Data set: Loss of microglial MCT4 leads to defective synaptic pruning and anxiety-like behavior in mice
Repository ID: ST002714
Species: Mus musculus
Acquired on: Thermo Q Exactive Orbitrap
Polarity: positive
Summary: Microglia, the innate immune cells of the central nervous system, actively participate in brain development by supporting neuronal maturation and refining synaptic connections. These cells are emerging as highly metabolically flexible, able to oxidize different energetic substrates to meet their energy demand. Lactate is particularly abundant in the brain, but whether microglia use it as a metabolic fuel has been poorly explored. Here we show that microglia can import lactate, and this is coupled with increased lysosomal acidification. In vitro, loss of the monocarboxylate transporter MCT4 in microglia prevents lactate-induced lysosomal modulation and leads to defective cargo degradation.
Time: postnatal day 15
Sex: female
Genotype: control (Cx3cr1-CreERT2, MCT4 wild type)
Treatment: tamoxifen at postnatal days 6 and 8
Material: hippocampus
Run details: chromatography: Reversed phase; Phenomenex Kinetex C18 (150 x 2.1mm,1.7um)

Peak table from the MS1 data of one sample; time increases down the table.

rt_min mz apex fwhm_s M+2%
3.39 410.849 4.3e3 6 -
3.39 800.549 4.0e3 8 -
3.39 845.530 3.0e3 7 -
3.39 866.529 2.6e3 7 -
3.40 104.107 1.3e5 2 -
3.40 84.045 6.0e4 4 -
3.40 74.097 3.3e4 5 -
3.40 86.097 3.2e4 3 -
3.40 122.071 2.1e4 3 -
3.40 88.112 7.9e3 3 -
3.40 152.022 7.3e3 4 -
3.40 120.056 6.8e3 2 -
3.40 127.087 4.3e3 10 -
3.40 148.936 4.2e3 5 -
3.40 218.920 2.9e3 4 -
3.40 81.045 1.0e5 2 -
3.40 103.955 5.9e4 6 47
3.40 85.040 3.8e4 2 -
3.40 99.055 2.8e4 2 -
3.40 95.060 1.7e4 2 -
3.40 97.076 1.1e4 2 -
3.40 106.040 8.7e3 18 -
3.40 110.522 3.0e3 5 -
3.41 483.076 5.2e4 3 30
3.41 467.102 2.7e4 4 27
3.41 242.284 8.9e3 10 -
3.41 84.619 5.3e3 4 -
3.41 256.152 5.0e3 12 -
3.41 87.062 4.6e3 3 -
3.41 120.081 3.4e3 3 -
3.41 797.588 3.1e3 5 -
3.44 324.244 1.0e4 8 -
3.44 445.120 5.7e3 4 -
3.44 796.078 3.3e3 9 -
3.44 346.286 3.2e3 10 -
3.44 89.617 2.6e3 10 -
3.45 81.045 1.4e5 2 -
3.45 140.082 7.2e4 2 -
3.45 99.055 5.5e4 3 -
3.45 100.063 5.4e4 3 -
3.45 85.040 4.8e4 2 -
3.45 179.093 2.2e4 2 -
3.45 98.071 2.2e4 3 -
3.45 71.061 1.8e4 4 -
3.45 120.056 1.4e4 4 -
3.45 97.076 1.3e4 2 -
3.45 83.058 1.1e4 10 -
3.45 148.087 6.6e3 2 -
3.45 149.083 4.8e3 5 -
3.45 87.055 3.5e3 9 -
3.45 126.066 3.5e3 3 -
3.46 90.977 1.3e5 5 -
3.46 206.886 5.9e3 12 -
3.46 162.626 4.3e3 6 -
3.47 344.280 9.5e4 9 -
3.47 102.091 2.7e4 2 -
3.47 381.352 7.7e3 3 -
3.51 74.071 8.3e4 5 -
3.51 140.082 3.5e4 2 -
3.51 79.990 2.9e4 9 -
3.51 179.093 2.1e4 2 -
3.51 145.980 1.5e4 14 -
3.51 144.977 1.4e4 13 -
3.51 137.083 6.6e3 3 -
3.51 132.532 5.0e3 5 -
3.51 136.048 2.9e3 9 -
3.52 90.977 1.3e5 4 -
3.52 145.986 8.6e4 14 46
3.52 74.097 3.9e4 4 -
3.52 76.076 3.1e3 14 -
3.52 104.107 9.2e4 3 -
3.52 103.955 5.9e4 8 -
3.52 84.045 5.7e4 9 -
3.52 86.097 3.8e4 3 -
3.52 105.954 2.8e4 5 -
3.52 144.988 1.3e4 12 -
3.52 258.900 8.2e3 4 -
3.52 147.978 8.0e3 13 -
3.52 88.112 6.7e3 5 -
3.52 107.967 2.8e3 14 -
3.53 122.925 3.0e4 4 -
3.53 288.290 8.7e3 6 -
3.53 807.069 5.5e3 5 -
3.53 84.619 4.7e3 5 -
3.53 110.522 4.2e3 5 -
3.53 781.054 3.4e3 9 -
3.53 103.006 3.1e3 12 -
3.54 304.285 7.0e3 10 -
3.54 816.551 5.6e3 6 -
3.54 87.062 4.7e3 5 -
3.54 184.112 4.0e3 25 -
3.54 391.285 3.7e3 3 -
3.55 89.507 3.7e3 8 -
3.55 154.136 2.7e3 5 -
3.57 393.298 5.7e4 3 -
3.57 74.097 4.5e4 3 -
3.57 371.316 9.0e3 3 -
3.57 409.272 4.7e3 2 -
3.57 85.048 3.1e3 7 -
3.58 170.097 4.6e5 34 -
